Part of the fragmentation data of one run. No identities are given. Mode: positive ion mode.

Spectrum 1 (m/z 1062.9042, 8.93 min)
413.2654:111 672.6285:999 1045.8108:30 1045.8517:13 1062.9075:658

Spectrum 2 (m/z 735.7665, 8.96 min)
102.1280:247 184.0732:41 266.2879:24 435.3469:81 436.3492:90 437.3601:58 438.3669:83 440.3850:46 461.3642:38 462.3717:35 463.3798:66 464.3793:86 547.4837:39 548.4746:84 574.4874:69 575.5048:54 576.5052:232 602.5252:112 616.6420:36 634.6469:295 718.6099:81 735.7637:999

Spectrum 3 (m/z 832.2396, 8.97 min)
147.0650:8 184.0751:8 207.0310:8 221.0840:29 266.9990:12 281.0518:60 295.1007:9 341.0159:26 355.0700:176 400.9741:5 415.0358:24 429.0885:32 489.0590:6 503.1091:32 575.5060:5 577.1287:6 601.5186:6 649.5201:23 772.6119:9 773.5072:21 829.6013:6 832.2396:999

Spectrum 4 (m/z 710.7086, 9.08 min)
59.0621:83 88.1126:155 89.1168:38 155.1414:33 209.1915:33 211.2068:40 237.2161:42 285.2381:32 411.3506:462 411.3847:31 437.3631:561 439.3793:917 453.3922:35 465.3919:971 467.4109:242 493.4289:645 521.4573:999 549.4886:611 577.5164:113 623.6429:118 675.6190:71 693.6155:79

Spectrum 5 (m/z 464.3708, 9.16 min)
74.0977:670 88.1147:42 149.0224:18 149.0435:22 342.0213:11 377.2444:23 388.2812:47 431.0893:55 447.1005:13 447.2363:50 447.3333:13 464.3712:999

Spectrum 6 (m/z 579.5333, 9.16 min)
301.1408:999 302.1428:14 579.5323:105

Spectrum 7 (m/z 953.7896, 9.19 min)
149.0226:51 205.0851:73 279.1588:332 296.1833:11 360.3498:64 640.6246:999 658.6432:45 675.6635:335 953.7859:941

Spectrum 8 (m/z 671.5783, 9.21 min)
135.1170:18 161.1343:30 175.1533:20 233.2293:18 243.2083:49 247.2376:27 257.2215:28 259.2423:25 285.2374:39 301.2150:30 303.2311:54 313.2764:34 314.2797:26 342.3102:52 367.3348:47 367.3509:20 369.3518:600 369.3859:33 393.2974:55 398.3634:23 636.6052:291 671.5832:999

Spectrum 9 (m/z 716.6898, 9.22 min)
59.0632:176 716.6928:999

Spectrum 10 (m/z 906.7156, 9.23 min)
221.0848:295 281.0494:302 282.0475:141 341.0197:307 342.0237:148 355.0715:748 356.0676:316 429.0882:999 430.0872:621 503.1128:135 561.4491:135 571.4645:169 577.5045:121 595.4733:724 597.4863:840 607.4901:198 871.7007:141 889.6566:131 889.6917:225 889.7363:150 890.2292:269 903.8735:127

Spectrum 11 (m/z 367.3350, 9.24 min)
81.0704:24 88.1133:999 89.1160:354 109.1022:13 119.0858:16 131.0871:17 133.1018:27 145.1008:46 147.1167:29 157.1025:22 159.1155:39 161.1338:14 173.1330:20 205.0896:12 213.1660:14 241.1946:23 247.2440:15 255.2113:14 261.2624:12 273.2668:18 322.3122:66 367.3356:871

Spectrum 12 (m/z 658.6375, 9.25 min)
360.3521:136 369.3511:14 640.6283:999 658.6467:910

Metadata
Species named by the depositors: Homo sapiens
Neuropathy: Neuropathy
Clinical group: Diabetic
Method: reversed-phase LC-MS QTOF positive mode
Data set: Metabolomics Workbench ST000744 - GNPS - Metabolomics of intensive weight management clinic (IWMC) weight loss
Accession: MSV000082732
